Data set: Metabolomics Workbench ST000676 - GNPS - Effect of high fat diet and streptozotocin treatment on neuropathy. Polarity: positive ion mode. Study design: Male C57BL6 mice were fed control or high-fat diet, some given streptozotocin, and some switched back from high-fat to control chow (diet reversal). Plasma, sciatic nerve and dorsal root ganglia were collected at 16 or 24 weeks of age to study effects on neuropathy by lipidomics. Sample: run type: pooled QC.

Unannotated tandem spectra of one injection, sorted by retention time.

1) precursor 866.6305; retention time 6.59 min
'681.5813' '100' | '808.5756' '41'

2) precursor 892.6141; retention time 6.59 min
'184.0753' '4' | '650.6306' '4' | '707.5921' '95' | '794.6837' '7' | '812.6793' '9' | '834.5987' '33' | '892.6069' '100'

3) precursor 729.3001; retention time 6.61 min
'184.0706' '48' | '184.0842' '20' | '264.2733' '57' | '265.2709' '59' | '266.2795' '21' | '340.2729' '24' | '530.5458' '44' | '547.5374' '60' | '548.5321' '100' | '548.5467' '15' | '549.5195' '23' | '549.5446' '78' | '566.5282' '23' | '566.5581' '42' | '567.5563' '8' | '567.5765' '31' | '710.5942' '17' | '711.5969' '34'

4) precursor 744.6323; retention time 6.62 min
'252.2687' '4' | '264.2685' '21' | '534.5241' '10' | '546.5241' '44' | '548.5389' '6' | '564.5347' '53' | '582.5435' '6' | '603.5253' '18' | '726.5869' '100'

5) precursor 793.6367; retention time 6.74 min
'184.0730' '100' | '185.0754' '12' | '264.2679' '20' | '265.2739' '11' | '606.5536' '11' | '607.5546' '6' | '608.5594' '24' | '613.6099' '16' | '615.6238' '4' | '631.6281' '7' | '652.5337' '45' | '734.5667' '8' | '735.5741' '91'

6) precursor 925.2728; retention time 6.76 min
'267.0069' '5' | '355.0670' '14' | '355.0912' '8' | '356.0689' '13' | '371.0869' '6' | '371.0945' '12' | '372.0990' '7' | '429.0890' '4' | '445.1187' '7' | '445.1356' '5' | '630.6011' '27' | '630.6351' '5' | '792.6779' '88' | '793.6773' '47' | '793.7080' '6' | '793.7396' '12' | '809.6913' '9' | '810.6981' '30' | '810.7249' '4' | '811.6506' '4' | '811.6860' '39' | '890.2277' '19' | '890.6413' '56' | '890.6722' '11' | '891.6353' '74' | '891.6803' '41' | '907.6379' '6' | '908.6268' '24' | '925.2791' '100'

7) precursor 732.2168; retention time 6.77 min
'125.0007' '4' | '184.0721' '100' | '185.0779' '5' | '265.2666' '4' | '590.5077' '7' | '713.5732' '4' | '713.6210' '5' | '714.6138' '4'

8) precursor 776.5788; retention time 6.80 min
'386.2746' '5' | '387.2872' '13' | '388.2603' '12' | '389.3029' '30' | '390.2755' '6' | '591.5646' '12' | '635.5358' '100'

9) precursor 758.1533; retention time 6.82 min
'184.0735' '100'

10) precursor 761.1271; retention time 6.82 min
'125.0001' '8' | '184.0730' '100' | '185.0751' '7' | '758.1616' '4'

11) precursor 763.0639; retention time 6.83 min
'124.9999' '5' | '184.0737' '100' | '185.0765' '32' | '186.0780' '14'

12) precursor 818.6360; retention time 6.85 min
'184.0731' '13' | '677.5489' '6' | '760.5861' '100' | '818.6276' '35'

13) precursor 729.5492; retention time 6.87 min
'264.2678' '21' | '265.2714' '14' | '339.2872' '4' | '340.2935' '7' | '341.2955' '6' | '531.5329' '10' | '548.5391' '8' | '549.5420' '38' | '567.5544' '6' | '588.5353' '5' | '710.5925' '4' | '711.5958' '100'

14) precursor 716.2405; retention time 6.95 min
'135.1167' '15' | '325.2600' '17' | '325.2795' '28' | '326.2872' '38' | '339.2803' '29' | '339.2923' '15' | '340.2868' '40' | '340.3123' '12' | '341.2998' '23' | '377.2488' '13' | '391.2635' '19' | '463.2970' '20' | '574.5195' '47' | '574.5542' '22' | '575.4896' '37' | '575.5256' '100' | '577.5538' '15'

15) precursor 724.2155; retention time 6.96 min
'361.2679' '13' | '364.2621' '44' | '388.2639' '7' | '577.5197' '100' | '583.5067' '12' | '718.5490' '9'

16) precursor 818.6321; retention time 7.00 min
'184.0729' '4' | '633.5825' '100' | '677.5521' '29' | '760.5867' '28'

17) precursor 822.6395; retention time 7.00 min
'264.2691' '10' | '624.5726' '28' | '642.5803' '38' | '660.5944' '4' | '681.5745' '5' | '804.6351' '100' | '822.6334' '71'

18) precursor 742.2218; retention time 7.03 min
'184.0650' '28' | '264.2590' '21' | '264.2726' '15' | '278.2757' '12' | '278.2970' '9' | '390.2888' '15' | '544.5691' '13' | '562.5505' '24' | '580.5854' '13' | '601.4898' '9' | '601.5113' '18' | '601.5383' '27' | '603.5494' '5' | '627.5302' '74' | '724.6174' '100' | '724.6666' '5'

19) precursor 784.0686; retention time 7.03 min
'184.0730' '100' | '600.5104' '27' | '603.5928' '6' | '642.5592' '11' | '724.4949' '22' | '765.6321' '21' | '766.6169' '4' | '766.6339' '23'

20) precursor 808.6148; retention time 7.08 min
'146.9823' '7' | '184.0728' '22' | '262.2517' '8' | '263.2563' '9' | '603.5357' '17' | '610.5848' '7' | '625.5128' '72' | '626.5870' '5' | '627.5943' '9' | '628.5944' '32' | '646.6113' '7' | '749.5074' '93' | '789.6476' '5' | '790.6385' '100'

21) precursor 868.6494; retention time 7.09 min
'184.0735' '7' | '683.5955' '100' | '810.5996' '84'

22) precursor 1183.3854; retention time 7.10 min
'289.1510' '5' | '402.2312' '1' | '588.3249' '2' | '614.3312' '2' | '713.3949' '2' | '716.3795' '2' | '803.4097' '2' | '831.0276' '2' | '887.5621' '2' | '902.4802' '2' | '937.1119' '5' | '993.6438' '3' | '993.6775' '2' | '1014.5853' '2' | '1050.1975' '7' | '1087.3419' '6' | '1120.3618' '33' | '1120.6991' '7' | '1123.7280' '4' | '1139.3702' '5' | '1173.2643' '8' | '1173.7649' '2' | '1177.7157' '6' | '1178.0471' '3' | '1183.3882' '100'

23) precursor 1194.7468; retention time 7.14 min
'785.3602' '4' | '841.4130' '5' | '1087.3446' '6' | '1120.3574' '21' | '1120.7013' '5' | '1177.7417' '5' | '1183.3839' '100' | '1183.7222' '28' | '1189.0533' '14' | '1189.3824' '5'

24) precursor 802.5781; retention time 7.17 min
'184.0718' '5' | '339.2893' '1' | '390.2754' '8' | '413.3056' '20' | '415.3221' '1' | '522.3548' '4' | '536.3019' '2' | '536.3324' '1' | '640.6152' '2' | '661.5525' '8' | '661.5841' '1' | '744.5894' '21' | '770.6111' '3' | '785.5828' '1' | '802.5798' '100'

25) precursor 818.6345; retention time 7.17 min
'184.0727' '16' | '633.5820' '100' | '760.5853' '25'

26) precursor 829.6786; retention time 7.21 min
'124.9984' '1' | '184.0731' '16' | '649.6160' '2' | '667.6451' '2' | '728.5385' '1' | '728.5676' '1' | '746.5786' '2' | '770.5939' '1' | '771.6113' '14' | '771.6572' '1' | '794.6885' '3' | '811.6909' '4' | '829.6699' '100'

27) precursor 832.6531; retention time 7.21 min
'184.0727' '10' | '774.5994' '100' | '832.6645' '42'

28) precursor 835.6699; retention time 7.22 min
'184.0721' '22' | '494.3056' '2' | '673.6146' '1' | '776.5631' '1' | '777.5627' '3' | '777.6135' '2' | '817.6501' '1' | '835.6602' '100'

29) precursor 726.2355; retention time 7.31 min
'339.2903' '37' | '339.3215' '12' | '390.2782' '46' | '585.5214' '100' | '587.5689' '16'

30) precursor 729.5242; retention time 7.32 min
'265.2532' '5' | '266.2567' '4' | '292.3008' '7' | '293.3041' '6' | '305.2850' '6' | '306.2882' '7' | '339.2894' '100' | '340.2932' '93' | '390.2766' '94' | '391.2808' '93' | '462.2990' '15' | '463.3025' '19' | '464.3139' '5' | '465.3171' '6' | '570.5312' '4' | '587.5409' '13' | '588.5426' '97' | '711.5522' '18' | '727.2361' '6'

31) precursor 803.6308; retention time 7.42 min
'184.0736' '94' | '262.2573' '9' | '264.2526' '6' | '339.2985' '5' | '340.2989' '7' | '579.5157' '11' | '579.5406' '32' | '588.5648' '39' | '605.6039' '20' | '623.6062' '66' | '639.5870' '7' | '640.6151' '24' | '641.6112' '36' | '641.6423' '14' | '659.6116' '9' | '660.6012' '40' | '660.6277' '7' | '716.5436' '12' | '768.5997' '10' | '768.6316' '12' | '768.6428' '39' | '785.6657' '15' | '786.6255' '37' | '786.6606' '33' | '788.5861' '15' | '788.6159' '100' | '788.6443' '43' | '801.0925' '5'

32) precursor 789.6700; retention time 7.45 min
'124.9999' '8' | '184.0728' '100' | '184.9626' '4' | '185.0752' '40' | '525.3724' '5' | '787.1034' '20'

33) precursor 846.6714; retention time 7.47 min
'184.0721' '5' | '661.6115' '100' | '788.6162' '48'

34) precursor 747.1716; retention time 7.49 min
'605.5491' '100' | '606.5540' '49'

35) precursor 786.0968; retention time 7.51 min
'184.0731' '100' | '588.5707' '10' | '606.5796' '12' | '767.6487' '16' | '768.6367' '37'

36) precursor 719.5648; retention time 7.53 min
'122.1038' '1' | '184.0728' '3' | '185.0751' '1' | '282.3079' '1' | '309.2931' '1' | '325.2824' '1' | '326.2708' '1' | '326.2860' '2' | '327.2814' '1' | '328.2839' '1' | '339.2928' '5' | '340.2933' '12' | '341.2932' '11' | '342.3012' '3' | '378.2808' '3' | '379.2797' '7' | '380.2814' '7' | '381.2816' '2' | '381.2993' '1' | '393.2970' '1' | '463.2952' '1' | '464.3105' '1' | '465.3116' '1' | '577.5347' '4' | '578.5350' '16' | '604.5348' '2' | '701.5686' '1' | '701.5796' '1' | '719.5658' '100'

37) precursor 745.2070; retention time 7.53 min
'184.0734' '77' | '603.5388' '80' | '603.5676' '8' | '604.5034' '11' | '604.5359' '45' | '604.5631' '33' | '605.5049' '15' | '605.5510' '100' | '726.6150' '8'

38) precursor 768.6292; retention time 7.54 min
'184.0732' '1' | '250.2506' '2' | '264.2661' '4' | '341.2981' '1' | '389.3058' '1' | '390.3056' '1' | '576.5786' '2' | '579.5311' '2' | '588.5716' '14' | '590.5933' '3' | '590.6191' '1' | '605.5524' '2' | '606.5825' '5' | '627.5389' '28' | '725.4971' '4' | '725.5251' '2' | '768.6223' '100'

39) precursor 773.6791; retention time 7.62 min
'184.0727' '100' | '631.5681' '7' | '632.5676' '84' | '755.6449' '8'

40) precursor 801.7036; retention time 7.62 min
'184.0723' '15' | '185.0753' '4' | '603.5889' '12' | '620.5955' '14' | '621.6003' '71' | '638.6038' '21' | '639.6111' '100' | '783.6530' '41'
